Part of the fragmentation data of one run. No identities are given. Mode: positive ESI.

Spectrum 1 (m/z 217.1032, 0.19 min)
strong (>30%): 108.961 126.971 154.965 156.955 162.993 174.965 182.960 190.987 192.976 200.969
medium (5-30%): 84.959 124.939 138.972 144.982 166.978 193.979 194.975 210.987

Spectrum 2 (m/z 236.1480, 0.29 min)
strong (>30%): 84.958 236.148
medium (5-30%): 82.998 99.980 101.008 101.974 105.004 116.984 119.017 136.918 143.018 144.100 156.960 173.939 174.929 180.913 198.923 210.949

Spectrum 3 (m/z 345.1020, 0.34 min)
strong (>30%): 143.018 245.049
medium (5-30%): 97.028 127.038 155.019 161.029 167.018 169.033 173.031 185.027 197.032 203.038 221.048 227.037 246.051 247.049 257.048 263.062

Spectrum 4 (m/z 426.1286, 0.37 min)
strong (>30%): 245.049
medium (5-30%): 85.028 97.026 109.029 127.038 143.018 145.046 155.019 185.027 187.045 215.042 246.054 247.048 263.061 305.071 329.073 347.077 407.102

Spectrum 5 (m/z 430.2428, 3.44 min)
strong (>30%): 159.064 216.122
medium (5-30%): 81.072 115.036 123.114 176.091 217.126 242.136 430.240
weak (<5%): 99.043 102.091 298.203

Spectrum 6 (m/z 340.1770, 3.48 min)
strong (>30%): 164.916

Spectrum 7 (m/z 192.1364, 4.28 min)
strong (>30%): 105.069 107.047
medium (5-30%): 77.037 79.055 103.053 106.072 135.042
weak (<5%): 80.946 127.005 136.047

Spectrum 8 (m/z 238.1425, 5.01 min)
strong (>30%): 178.121
medium (5-30%): 109.064 119.083 121.088 136.111 148.075 150.124 179.126
weak (<5%): 94.066 95.072 98.982 108.080 137.096 142.078 149.059 149.079 238.140

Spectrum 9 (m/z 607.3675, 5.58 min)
strong (>30%): 607.367
medium (5-30%): 80.947 123.040 181.078 256.819
weak (<5%): 198.860

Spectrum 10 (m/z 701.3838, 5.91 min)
strong (>30%): 701.386
medium (5-30%): 559.376 621.425 622.421
weak (<5%): 136.051 164.921 251.127 308.764 437.185 499.184 543.216 683.379 684.367

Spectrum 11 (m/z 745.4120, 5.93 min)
strong (>30%): 745.410
medium (5-30%): 665.449 666.448
weak (<5%): 123.039 209.079 372.739 603.413 727.394 728.394

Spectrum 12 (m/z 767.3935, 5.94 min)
strong (>30%): 767.394
medium (5-30%): 80.948 169.025 254.822 256.822 257.077 372.738 428.698 430.701 490.654 665.436
weak (<5%): 179.066 207.144

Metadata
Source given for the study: fish gut microbiome
MS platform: maXis
Study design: Gut microbiome cultures from fish were grown with seaweed and sampled at different times. The design compares early and late time points within experiments E3, E5 and E6, with extraction and resuspension blanks and a standard mix.
Method: maXis LC-MS/MS
Material: gut microbiome culture with seaweed
Project: Seaweed Digestion Cultures
Keywords: fish, seaweed, metabolomics
